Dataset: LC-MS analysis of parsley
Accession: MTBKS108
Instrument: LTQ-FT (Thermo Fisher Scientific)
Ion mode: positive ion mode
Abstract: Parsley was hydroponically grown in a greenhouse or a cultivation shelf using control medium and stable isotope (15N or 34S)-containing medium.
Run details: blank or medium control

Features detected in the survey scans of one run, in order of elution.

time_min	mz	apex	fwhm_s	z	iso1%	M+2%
92.43	690.6281	4.9e3	18	-	-	-
92.43	442.0066	4.8e3	27	-	-	-
92.47	942.6376	5.9e3	36	1	59	-
92.50	343.2664	8.0e3	174	-	-	-
92.54	581.5996	9.2e3	20	-	-	-
92.54	650.0218	8.4e3	18	-	-	-
92.54	526.2089	8.4e3	11	-	-	-
92.54	480.4547	6.5e3	25	-	-	-
92.54	480.3351	4.4e3	33	-	-	-
92.58	581.6169	7.3e3	7	-	-	-
92.58	480.4684	4.8e3	9	-	-	-
92.62	613.9146	6.1e3	7	-	-	-
92.65	526.2280	4.2e3	22	-	-	-
92.69	536.2647	4.5e3	16	1	37	-
92.73	650.0052	8.3e3	29	-	-	-
92.73	613.8962	6.2e3	22	-	-	-
92.73	552.5071	5.4e3	25	-	-	-
92.73	442.0096	4.5e3	25	-	-	-
92.77	329.2870	7.6e3	27	-	-	-
92.77	324.2071	5.1e3	160	-	-	-
92.84	552.4859	4.2e3	18	-	-	-
92.88	581.5780	7.5e3	18	-	-	-
92.88	526.1906	6.7e3	16	-	-	-
92.88	480.4350	4.9e3	22	-	-	-
92.91	266.2327	9.4e3	65	-	-	-
92.91	526.1956	7.1e3	16	-	-	-
92.91	736.6603	4.9e3	13	-	-	-
92.95	480.4499	5.6e3	18	-	-	-
92.99	898.6110	8.0e3	36	1	47	-
92.99	690.6329	4.4e3	11	-	-	-
93.03	650.0097	6.3e3	22	-	-	-
93.06	650.0225	9.1e3	36	-	-	-
93.06	736.6895	6.4e3	36	-	-	-
93.10	329.2871	6.6e3	36	-	-	-
93.10	480.4562	6.2e3	31	-	-	-
93.17	526.2122	8.9e3	20	-	-	-
93.17	613.9120	6.9e3	27	-	-	-
93.17	1381.2484	6.8e3	27	-	-	-
93.17	690.6445	6.1e3	38	-	-	-
93.21	850.0200	4.8e3	65	-	-	-
93.25	613.9244	6.0e3	13	-	-	-
93.25	484.2541	4.8e3	27	-	-	-
93.29	581.6177	8.9e3	9	-	-	-
93.29	854.5842	8.0e3	36	-	-	-
93.29	480.4643	6.3e3	27	-	-	-
93.32	581.6072	8.9e3	20	-	-	-
93.40	328.2748	7.3e3	65	-	-	-
93.40	855.5875	4.6e3	31	-	-	-
93.51	581.6164	9.3e3	13	-	-	-
93.51	650.0399	8.7e3	11	-	-	-
93.51	526.2261	6.9e3	13	-	-	-
93.51	613.9277	6.1e3	11	-	-	-
93.51	480.4697	5.2e3	20	-	-	-
93.51	552.5378	4.5e3	29	-	-	-
93.51	850.0428	4.4e3	13	-	-	-
93.58	526.2153	8.8e3	16	-	-	-
93.58	552.5245	5.1e3	11	-	-	-
93.58	442.0231	4.3e3	18	-	-	-
93.62	329.2871	7.4e3	16	-	-	-
93.62	480.4577	7.0e3	11	-	-	-
93.62	690.6512	5.6e3	7	-	-	-
93.69	526.2012	8.4e3	16	-	-	-
93.80	372.3474	5.2e3	25	-	-	-
93.88	581.6084	8.6e3	9	-	-	-
93.88	650.0309	7.8e3	11	-	-	-
93.92	343.2664	5.7e3	55	-	-	-
93.95	526.2055	9.5e3	16	-	-	-
93.95	650.0121	9.2e3	27	-	-	-
93.95	613.9010	6.9e3	24	-	-	-
93.95	480.4487	6.6e3	29	-	-	-
93.95	690.6361	5.9e3	27	-	-	-
93.95	552.5136	5.4e3	27	-	-	-
93.95	442.0146	4.1e3	20	-	-	-
93.99	766.5322	7.6e3	31	1	39	-
93.99	1105.0038	5.7e3	118	-	-	-
94.06	613.9198	6.2e3	20	-	-	-
94.10	329.2871	7.0e3	27	-	-	-
94.14	526.1940	4.7e3	33	-	-	-
94.14	613.8885	4.1e3	11	-	-	-
94.17	526.1857	8.1e3	11	-	-	-
94.17	581.5714	7.9e3	11	-	-	-
94.17	736.6547	6.0e3	18	-	-	-
94.17	649.9974	5.9e3	16	-	-	-
94.17	480.4317	5.2e3	18	-	-	-
94.17	849.9805	4.6e3	13	-	-	-
94.29	736.6863	4.6e3	16	-	-	-
94.32	526.1982	9.7e3	13	-	-	-
94.32	722.5054	7.8e3	29	-	-	-
94.32	480.4429	6.9e3	9	-	-	-
94.32	1381.2292	6.6e3	71	-	-	-
94.32	442.0071	4.1e3	44	-	-	-
94.40	526.2073	8.6e3	24	-	-	-
94.40	736.6779	6.4e3	18	-	-	-
94.40	442.0142	4.5e3	9	-	-	-
94.43	409.2745	4.5e3	11	-	-	-
94.47	526.2129	9.1e3	38	-	-	-
94.47	613.9073	7.0e3	22	-	-	-
94.47	552.5186	5.6e3	27	-	-	-
94.47	442.0181	4.2e3	15	-	-	-
94.51	581.6135	8.2e3	22	-	-	-
94.51	526.2215	7.7e3	36	-	-	-
94.51	650.0374	6.8e3	7	-	-	-
94.58	581.6016	9.3e3	20	-	-	-
94.58	480.4580	6.3e3	29	-	-	-
94.62	649.9905	6.4e3	11	-	-	-
94.62	613.8816	4.1e3	11	-	-	-
94.69	650.0055	8.6e3	11	-	-	-
94.69	736.6893	6.9e3	38	-	-	-
94.69	736.6674	6.3e3	15	-	-	-
94.73	678.4795	7.3e3	38	1	40	-
94.73	849.9947	4.8e3	40	-	-	-
94.77	526.1895	9.6e3	18	-	-	-
94.77	329.2871	7.4e3	78	-	-	-
94.77	480.4391	6.8e3	20	-	-	-
94.77	552.4976	5.7e3	20	-	-	-
94.77	308.2949	4.7e3	33	-	-	-
94.84	581.6051	8.2e3	13	-	-	-
94.84	552.5246	4.7e3	44	-	-	-
95.03	581.5783	9.0e3	22	-	-	-
95.03	526.1925	7.8e3	20	-	-	-
95.03	649.9996	7.4e3	11	-	-	-
95.03	736.6668	5.4e3	20	-	-	-
95.03	297.2424	4.6e3	33	-	-	-
95.10	634.4532	6.8e3	29	1	34	-
95.10	341.2508	4.6e3	118	-	-	-
95.14	581.5952	9.5e3	38	-	-	-
95.14	650.0201	8.3e3	29	-	-	-
95.14	480.4523	6.6e3	16	-	-	-
95.14	1381.2348	6.1e3	18	-	-	-
95.14	690.6412	5.9e3	33	-	-	-
95.14	552.5179	5.0e3	24	-	-	-
95.14	850.0187	4.3e3	51	-	-	-
95.17	736.6822	5.7e3	40	-	-	-
95.17	613.8805	4.8e3	47	-	-	-
95.21	740.5229	4.2e3	27	-	-	-
95.21	297.2425	4.1e3	16	-	-	-
95.28	552.5106	4.8e3	29	-	-	-
95.32	581.6035	7.1e3	11	-	-	-
95.32	644.5916	6.6e3	189	-	-	-
95.32	526.2169	6.1e3	11	-	-	-
95.36	590.4267	5.8e3	38	-	-	-
95.40	526.1850	6.5e3	27	-	-	-
95.43	480.4342	6.5e3	16	-	-	-
95.43	736.6432	4.4e3	16	-	-	-
95.43	442.0013	4.1e3	78	-	-	-
95.47	266.2327	8.0e3	9	-	-	-
95.47	526.1773	6.6e3	11	-	-	-
95.47	480.4262	4.6e3	18	-	-	-
95.51	581.5545	8.7e3	13	-	-	-
95.51	391.2845	8.3e3	29	-	-	-
95.51	690.5918	6.6e3	11	-	-	-
95.54	628.1955	4.6e3	181	-	-	-
95.58	266.2326	7.7e3	20	-	-	-
95.69	581.5678	8.0e3	38	-	-	-
95.69	736.6500	5.1e3	11	-	-	-
95.73	1381.2020	7.5e3	36	-	-	-
95.73	849.9915	5.8e3	27	-	-	-
95.77	480.4389	8.3e3	24	-	-	-
95.77	613.8895	8.1e3	16	-	-	-
95.77	736.6639	7.4e3	29	-	-	-
95.77	690.6226	7.1e3	13	-	-	-
95.77	328.2748	6.4e3	38	-	-	-
95.77	442.0053	5.0e3	27	-	-	-
95.84	266.2327	8.1e3	74	-	-	-
95.91	526.2117	8.4e3	16	-	-	-
95.91	480.4551	7.5e3	16	-	-	-
95.91	736.6891	6.4e3	15	-	-	-
95.91	442.0191	4.5e3	18	-	-	-
95.99	546.4005	4.8e3	56	-	-	-
96.02	526.2244	5.9e3	13	-	-	-
96.02	736.7029	4.4e3	16	-	-	-
96.06	526.2194	7.1e3	12	-	-	-
96.06	850.0205	4.5e3	49	-	-	-
96.06	442.0266	4.1e3	13	-	-	-
96.15	438.3581	5.7e3	29	-	-	-
96.15	442.0062	4.4e3	23	-	-	-
96.18	649.9904	8.4e3	21	-	-	-
96.18	736.6522	6.4e3	27	-	-	-
96.18	690.6130	5.7e3	18	-	-	-
96.22	480.4375	4.4e3	23	-	-	-
96.29	736.6852	5.9e3	22	-	-	-
96.33	552.5220	5.1e3	22	-	-	-
96.37	329.2871	5.7e3	62	-	-	-
96.41	850.0009	4.8e3	20	-	-	-
96.48	581.6050	7.2e3	24	-	-	-
96.48	650.0271	7.2e3	22	-	-	-
96.48	480.4581	5.2e3	49	-	-	-
96.48	690.6511	4.6e3	22	-	-	-
96.48	1105.0188	4.4e3	13	-	-	-
96.52	1381.2495	6.1e3	11	-	-	-
96.52	581.6165	5.3e3	18	-	-	-
96.52	519.1995	4.1e3	18	-	-	-
96.70	736.6595	6.4e3	18	-	-	-
96.70	849.9875	4.4e3	27	-	-	-
96.74	442.0072	4.6e3	29	-	-	-
96.77	480.4442	7.5e3	74	-	-	-
96.81	328.2748	6.5e3	24	-	-	-
96.81	581.5627	6.4e3	11	-	-	-
96.81	649.9788	5.1e3	9	-	-	-
96.85	649.9962	9.0e3	9	-	-	-
96.85	526.1900	8.4e3	20	-	-	-
96.85	613.8834	7.3e3	20	-	-	-
96.85	690.6197	6.9e3	20	-	-	-
96.85	480.4367	6.8e3	13	-	-	-
96.85	552.4987	5.6e3	9	-	-	-
96.85	448.2543	4.5e3	22	-	-	-
96.85	409.2608	4.4e3	27	-	-	-
96.85	1004.5191	4.2e3	29	-	-	-
96.85	442.0001	4.2e3	29	-	-	-
96.92	650.0083	9.6e3	27	-	-	-
96.92	736.6747	6.8e3	55	-	-	-
96.92	760.5129	4.4e3	80	-	-	-
96.96	552.5131	5.9e3	22	-	-	-
97.00	480.4318	7.0e3	13	-	-	-
97.07	581.6001	7.1e3	18	-	-	-
97.07	526.2107	6.7e3	9	-	-	-
97.07	650.0220	6.4e3	20	-	-	-
97.11	266.2327	5.9e3	11	-	-	-
97.11	1004.5454	4.1e3	31	-	-	-
97.14	1104.9944	5.2e3	31	-	-	-
97.18	650.0126	9.2e3	11	-	-	-
97.18	480.4511	6.8e3	24	-	-	-
97.18	328.2749	6.8e3	84	-	-	-
97.18	1381.2241	6.6e3	31	-	-	-
97.18	690.6349	6.3e3	38	-	-	-
97.18	850.0058	4.8e3	31	-	-	-
97.18	502.2866	4.4e3	35	-	-	-
97.22	266.2327	6.6e3	31	-	-	-
97.29	480.4367	7.8e3	11	-	-	-
97.29	442.0060	4.3e3	11	-	-	-
97.33	480.4295	5.2e3	9	-	-	-
97.33	336.2018	4.1e3	111	-	-	-
97.36	649.9892	9.6e3	9	-	-	-
97.36	613.8796	7.7e3	11	-	-	-
97.36	736.6623	7.0e3	40	-	-	-
97.36	552.4951	5.6e3	27	-	-	-
97.36	849.9899	5.3e3	31	-	-	-
97.40	392.2281	4.7e3	77	-	-	-
97.44	249.2061	8.1e3	13	-	-	-
97.44	480.4428	7.9e3	11	-	-	-
97.44	442.0114	5.4e3	11	-	-	-
97.44	354.3187	4.9e3	46	-	-	-
97.44	334.8565	4.1e3	15	-	-	-
97.47	554.1764	6.6e3	322	-	-	-
97.47	409.2650	4.4e3	31	-	-	-
97.51	441.9905	5.3e3	20	-	-	-
97.55	480.4366	8.2e3	16	-	-	-
97.55	324.2899	7.2e3	38	1	31	-
97.66	581.5708	5.3e3	16	-	-	-
97.66	552.5022	4.4e3	11	-	-	-
97.73	850.0137	4.3e3	22	-	-	-
97.84	1104.9975	5.9e3	13	-	-	-
97.84	442.0117	4.5e3	22	-	-	-
97.95	650.0111	9.2e3	18	-	-	-
97.95	736.6784	6.3e3	24	-	-	-
97.95	690.6382	6.3e3	24	-	-	-
97.95	552.5123	5.5e3	24	-	-	-
97.99	249.2062	9.6e3	13	-	-	-
97.99	434.2751	4.6e3	37	-	-	-
98.06	480.4583	6.9e3	15	-	-	-
98.10	613.9120	7.7e3	18	-	-	-
98.10	736.6897	7.7e3	15	-	-	-
98.10	850.0229	4.9e3	13	-	-	-
98.10	392.2282	4.8e3	44	-	-	-
98.10	482.2600	4.5e3	31	-	-	-
98.14	690.6484	7.2e3	13	-	-	-
98.21	581.6210	6.1e3	22	-	-	-
98.25	480.4460	9.3e3	18	-	-	-
98.25	613.8995	8.4e3	13	-	-	-
98.25	690.6347	7.9e3	13	-	-	-
98.25	736.6756	7.5e3	13	-	-	-
98.25	653.5724	6.8e3	40	-	-	-
98.25	409.2703	5.3e3	11	-	-	-
98.25	442.0107	5.2e3	20	-	-	-
98.32	398.2387	4.6e3	35	-	-	-
98.39	336.2018	4.8e3	81	-	-	-
98.43	613.9220	7.3e3	26	-	-	-
98.47	484.2753	4.6e3	18	-	-	-
98.50	480.4469	9.6e3	18	-	-	-
98.50	613.9014	8.4e3	20	-	-	-
98.50	552.5145	6.2e3	24	-	-	-
98.50	442.0127	5.4e3	11	-	-	-
98.50	502.2839	4.7e3	13	-	-	-
98.54	613.8940	8.2e3	11	-	-	-
98.54	552.5070	6.7e3	11	-	-	-
98.58	650.0017	7.6e3	20	-	-	-
98.58	690.6237	4.8e3	26	-	-	-
98.61	266.2327	5.8e3	24	-	-	-
98.69	480.4627	8.0e3	11	-	-	-
98.76	511.2095	4.5e3	18	-	-	-
98.83	480.4548	8.9e3	11	-	-	-
98.83	613.9099	8.4e3	37	-	-	-
98.83	736.6871	7.6e3	29	-	-	-
98.83	552.5232	7.1e3	44	-	-	-
98.83	520.2702	6.0e3	18	1	41	-
98.83	442.0193	5.7e3	15	-	-	-
98.83	502.2925	4.2e3	18	-	-	-
98.94	613.9269	8.5e3	9	-	-	-
98.94	442.0293	5.2e3	22	-	-	-
98.98	249.2061	8.6e3	13	-	-	-
98.98	736.7048	8.2e3	9	-	-	-
98.98	552.5323	6.6e3	24	-	-	-
99.02	480.4654	8.7e3	18	-	-	-
99.09	789.2902	4.3e3	11	-	-	-
99.13	649.9967	9.4e3	15	-	-	-
99.13	480.4385	8.2e3	7	-	-	-
99.13	613.8890	7.3e3	13	-	-	-
99.13	442.0037	5.2e3	18	-	-	-
99.20	736.6760	8.5e3	18	-	-	-
99.20	480.4464	8.2e3	15	-	-	-
99.20	690.6361	7.2e3	26	-	-	-
99.20	442.0117	5.9e3	15	-	-	-
99.20	1004.5499	4.8e3	20	-	-	-
99.20	381.0458	4.3e3	13	-	-	-
99.24	613.9003	8.1e3	22	-	-	-
99.24	552.5121	6.5e3	20	-	-	-
99.24	409.2666	4.2e3	13	-	-	-
99.27	249.2061	9.3e3	20	-	-	-
99.27	581.5758	7.4e3	18	-	-	-
99.27	526.1897	6.7e3	15	-	-	-
99.31	581.6197	6.2e3	13	-	-	-
99.34	600.4692	4.3e3	22	-	-	-
99.38	850.0248	5.6e3	22	-	-	-
99.38	480.1569	4.4e3	15	-	-	-
99.42	480.4638	8.4e3	22	-	-	-
99.42	613.9204	8.1e3	18	-	-	-
99.42	690.6610	7.4e3	15	-	-	-
99.42	552.5298	6.6e3	31	-	-	-
99.42	409.2836	5.2e3	28	-	-	-
99.42	442.0264	4.8e3	18	-	-	-
99.42	789.3208	4.7e3	11	-	-	-
99.45	654.5764	4.4e3	65	-	-	-
99.60	266.2327	5.7e3	31	-	-	-
99.64	442.0207	4.5e3	31	-	-	-
99.64	920.8504	4.1e3	48	-	-	-
99.67	480.4398	8.6e3	11	-	-	-
99.71	249.2062	9.2e3	17	-	-	-
99.71	736.6736	8.1e3	35	-	-	-
99.74	336.2019	5.1e3	39	-	-	-
99.74	1227.7852	4.3e3	59	-	-	-
99.78	613.9282	7.6e3	15	-	-	-
99.89	650.0187	9.2e3	13	-	-	-
99.93	1105.0030	6.0e3	15	-	-	-
99.93	1004.5542	4.3e3	15	-	-	-
99.96	526.1914	8.6e3	11	-	-	-
99.96	649.9937	7.7e3	13	-	-	-
99.96	690.6211	5.4e3	13	-	-	-
100.11	266.2321	8.1e3	13	-	-	-
100.11	512.4159	7.8e3	19	-	-	-
100.14	618.3499	4.6e3	15	-	-	-
100.14	516.3537	4.4e3	19	-	-	-
100.14	746.5642	4.1e3	8	-	-	-
100.18	414.3580	6.7e3	70	-	-	-
100.18	343.2663	5.1e3	44	-	-	-
100.21	554.3183	6.1e3	13	-	-	-
100.21	530.3329	6.0e3	30	-	-	-
100.21	341.3053	6.0e3	15	-	-	-
100.21	334.8580	6.0e3	17	-	-	-
100.21	502.4102	5.4e3	38	-	-	-
100.21	190.5269	4.7e3	17	-	-	-
100.21	424.2180	4.1e3	17	-	-	-
100.21	486.2914	4.1e3	17	-	-	-
100.25	391.2844	8.5e3	17	-	-	-
100.25	624.3601	8.0e3	63	-	-	-
100.25	488.3952	8.0e3	69	-	-	-
100.25	760.5126	6.9e3	54	-	-	-
100.25	425.0224	5.6e3	25	-	-	-
100.25	459.2210	5.6e3	11	-	-	-
100.25	937.8628	5.3e3	58	-	-	-
100.25	443.2257	4.9e3	17	-	-	-
100.25	688.5370	4.9e3	21	-	-	-
100.25	646.4529	4.9e3	21	-	-	-
100.25	656.3844	4.6e3	21	-	-	-
100.25	538.3226	4.5e3	13	-	-	-
100.28	502.3748	7.4e3	81	-	-	-
100.28	456.2804	7.1e3	99	-	-	-
100.28	356.4733	6.4e3	19	-	-	-
100.28	472.3636	5.9e3	63	-	-	-
100.28	324.2017	4.6e3	41	-	-	-
100.28	648.3592	4.6e3	23	-	-	-
100.28	488.3583	4.4e3	21	-	-	-
100.28	334.8695	4.4e3	25	-	-	-
100.32	412.2544	7.1e3	23	-	-	-
100.32	590.3908	6.9e3	54	-	-	-
100.32	381.0447	6.7e3	25	-	-	-
100.32	582.3469	6.5e3	19	-	-	-
100.32	574.3957	5.9e3	54	-	-	-
100.32	315.7234	5.3e3	21	-	-	-
100.32	610.3440	5.1e3	17	-	-	-
100.32	1118.8663	5.0e3	38	-	-	-
100.32	430.3523	4.9e3	28	-	-	-
100.32	402.2490	4.1e3	17	-	-	-
100.35	336.2018	9.2e3	25	-	-	-
100.35	224.1857	6.3e3	38	-	-	-
100.35	604.4432	5.9e3	8	-	-	-
100.35	381.0612	5.8e3	19	-	-	-
100.35	640.5603	5.2e3	46	-	-	-
100.35	754.6565	5.0e3	13	-	-	-
100.35	328.2847	5.0e3	38	-	-	-
100.35	376.2880	4.5e3	34	-	-	-
